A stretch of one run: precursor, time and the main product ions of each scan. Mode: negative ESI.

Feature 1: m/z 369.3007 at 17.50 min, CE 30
1. 59.0139  100%
2. 334.0833  38%
3. 325.2731  35%
4. 291.2387  31%
5. 269.2406  30%
6. 194.0265  26%

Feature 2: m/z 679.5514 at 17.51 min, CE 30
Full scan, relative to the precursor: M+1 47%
1. 122.2754  100%
2. 300.7539  97%
3. 286.1181  94%
4. 82.1588  82%

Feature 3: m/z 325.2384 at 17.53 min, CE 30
1. 325.2344  100%
2. 189.1936  78%

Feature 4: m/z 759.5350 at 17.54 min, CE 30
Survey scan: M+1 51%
1. 759.5307  100%
2. 702.4666  19%
3. 241.2180  5%
4. 140.0115  5%
5. 269.2478  4%
6. 121.0290  3%
7. 703.4651  3%
8. 295.2638  2%
9. 741.5219  2%
10. 637.5939  2%
11. 296.2664  2%
12. 339.3263  1%
13. 311.2963  1%
14. 636.5863  1%

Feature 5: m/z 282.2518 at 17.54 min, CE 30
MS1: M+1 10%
1. 282.2521  100%
2. 201.0259  12%
3. 127.8607  8%
4. 125.0059  7%
5. 114.9550  7%

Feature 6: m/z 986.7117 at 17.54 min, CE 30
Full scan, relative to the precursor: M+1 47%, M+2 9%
1. 844.6904  100%
2. 141.0174  55%
3. 452.4100  51%
4. 866.6744  48%
5. 119.0349  33%
6. 281.2469  31%
7. 111.1074  31%
8. 157.9548  26%
9. 102.9838  23%

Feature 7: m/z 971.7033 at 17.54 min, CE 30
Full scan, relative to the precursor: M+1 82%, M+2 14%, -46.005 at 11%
1. 141.0168  100%
2. 815.6645  37%
3. 118.8695  9%
4. 281.2474  8%

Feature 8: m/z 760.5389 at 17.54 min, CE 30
1. 760.5377  100%
2. 241.2173  33%
3. 269.2485  26%
4. 703.4683  20%
5. 339.3280  11%
6. 311.2950  8%
7. 121.0295  5%
8. 140.0118  4%
9. 702.4678  3%
10. 704.4646  3%
11. 638.5963  2%
12. 334.6562  2%
13. 206.8438  2%
14. 275.9257  2%

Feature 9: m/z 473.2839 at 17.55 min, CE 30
1. 473.2817  100%
2. 59.0138  25%
3. 125.9421  8%
4. 126.0499  7%
5. 110.9385  6%

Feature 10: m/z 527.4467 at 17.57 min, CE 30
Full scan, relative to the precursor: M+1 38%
1. 527.4478  100%
2. 59.0138  6%
3. 96.0959  4%
4. 392.8500  4%
5. 354.8843  4%

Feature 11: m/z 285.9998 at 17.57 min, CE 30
1. 59.0138  100%

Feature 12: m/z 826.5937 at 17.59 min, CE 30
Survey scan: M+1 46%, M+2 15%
1. 295.2643  100%
2. 744.5912  33%
3. 466.3301  9%
4. 296.2664  7%
5. 745.5921  4%
6. 448.3205  3%

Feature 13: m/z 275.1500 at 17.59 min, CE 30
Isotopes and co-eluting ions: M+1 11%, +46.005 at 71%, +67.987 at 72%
1. 275.1539  100%
2. 59.0141  94%
3. 54.1735  39%
4. 158.2924  37%
5. 132.8692  35%
6. 112.2617  34%
7. 66.6768  32%
8. 54.1174  31%

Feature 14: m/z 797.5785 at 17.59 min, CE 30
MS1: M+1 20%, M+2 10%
1. 100.9335  100%
2. 158.9756  62%
3. 279.2347  20%
4. 159.9774  15%
5. 101.9342  15%
6. 97.0665  9%
7. 339.3260  8%
8. 159.0668  6%
9. 503.3864  5%
10. 214.1644  5%
11. 368.2343  5%

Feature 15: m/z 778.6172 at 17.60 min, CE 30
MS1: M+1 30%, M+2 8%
1. 141.0168  100%
2. 634.2729  11%
3. 153.0283  7%
4. 103.0477  6%

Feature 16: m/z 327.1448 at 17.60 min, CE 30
1. 59.0139  100%
2. 309.2434  47%
3. 139.1305  45%

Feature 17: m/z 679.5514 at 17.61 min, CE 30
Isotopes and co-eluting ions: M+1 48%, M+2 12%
1. 381.8419  100%
2. 353.5317  88%

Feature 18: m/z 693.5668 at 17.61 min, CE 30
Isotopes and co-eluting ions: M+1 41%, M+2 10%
1. 152.9957  100%
2. 241.0134  85%
3. 176.1943  85%
4. 266.7584  83%
5. 78.8837  81%
6. 499.4178  79%
7. 158.9754  79%
8. 551.0715  79%

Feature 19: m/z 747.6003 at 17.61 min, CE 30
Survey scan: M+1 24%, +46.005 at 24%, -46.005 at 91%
1. 296.2681  100%
2. 295.2641  62%
3. 297.2706  57%
4. 747.6040  36%
5. 298.2714  12%
6. 601.4512  11%
7. 467.3361  10%
8. 104.8761  9%
9. 430.4621  9%
10. 176.8269  9%

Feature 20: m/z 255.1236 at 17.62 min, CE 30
1. 255.1238  100%
2. 92.0765  63%

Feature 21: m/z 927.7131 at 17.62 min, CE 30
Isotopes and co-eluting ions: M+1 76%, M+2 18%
1. 164.4324  100%
2. 216.8891  94%
3. 526.5146  94%
4. 103.9806  83%

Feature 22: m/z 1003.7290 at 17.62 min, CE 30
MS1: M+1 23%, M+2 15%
1. 141.0164  100%
2. 847.6907  60%
3. 168.0432  26%
4. 575.7386  18%
5. 295.2652  18%
6. 222.7535  17%

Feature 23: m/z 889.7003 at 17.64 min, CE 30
1. 815.6594  100%
2. 168.0429  43%
3. 295.2644  29%
4. 311.2955  26%
5. 296.2681  18%
6. 816.6588  16%
7. 312.2989  16%
8. 267.2327  15%
9. 339.3259  11%
10. 268.2369  11%
11. 340.3295  9%
12. 533.5820  3%
13. 880.1437  3%
14. 356.2451  3%

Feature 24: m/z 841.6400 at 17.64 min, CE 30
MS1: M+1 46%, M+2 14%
1. 173.0453  100%
2. 356.6650  95%
3. 156.1362  91%
4. 309.2796  84%

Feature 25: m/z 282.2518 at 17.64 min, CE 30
1. 282.2517  100%
2. 57.0348  7%
3. 167.0546  6%
4. 99.0651  6%

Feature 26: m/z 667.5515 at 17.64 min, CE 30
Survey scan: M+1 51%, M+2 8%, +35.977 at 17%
1. 383.3532  100%
2. 426.3948  71%
3. 438.3965  58%
4. 337.3479  40%
5. 253.2169  21%
6. 241.2188  21%
7. 382.3687  19%
8. 255.2327  17%
9. 607.5852  16%
10. 408.3827  14%
11. 270.2450  12%
12. 650.6085  12%
13. 163.0592  11%
14. 283.2647  10%

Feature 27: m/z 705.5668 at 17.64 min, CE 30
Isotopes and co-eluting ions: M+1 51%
1. 668.6201  100%
2. 670.6306  30%
3. 669.6249  27%
4. 470.4590  18%
5. 282.1228  17%
6. 104.0840  16%

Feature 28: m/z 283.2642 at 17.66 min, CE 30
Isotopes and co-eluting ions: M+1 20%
1. 283.2642  100%
2. 201.0246  1%

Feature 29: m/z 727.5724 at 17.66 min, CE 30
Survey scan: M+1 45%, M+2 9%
1. 668.6201  100%
2. 255.2330  33%
3. 283.2646  28%
4. 383.3531  14%
5. 426.3923  8%
6. 163.0612  7%
7. 281.2488  7%
8. 438.3959  6%
9. 253.2173  4%
10. 382.3686  4%
11. 337.3481  3%

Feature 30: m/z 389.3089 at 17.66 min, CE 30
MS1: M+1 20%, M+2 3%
1. 59.0138  100%
2. 369.2840  3%
3. 60.7776  3%
4. 191.9765  2%

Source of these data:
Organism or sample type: Caenorhabditis elegans
MS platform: Thermo Orbitrap ID-X Tribrid
Study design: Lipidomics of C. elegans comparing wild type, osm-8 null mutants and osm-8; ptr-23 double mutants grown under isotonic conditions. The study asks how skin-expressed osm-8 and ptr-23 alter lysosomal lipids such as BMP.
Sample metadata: time: day 1 adult; genotype: osm-8(dr170) ptr-23(dr180) double mutant; medium: NGM plates with OP50, 51 mM NaCl; method: negative mode lipidomics, C18; material: whole worms (day 1 adults)
Dataset: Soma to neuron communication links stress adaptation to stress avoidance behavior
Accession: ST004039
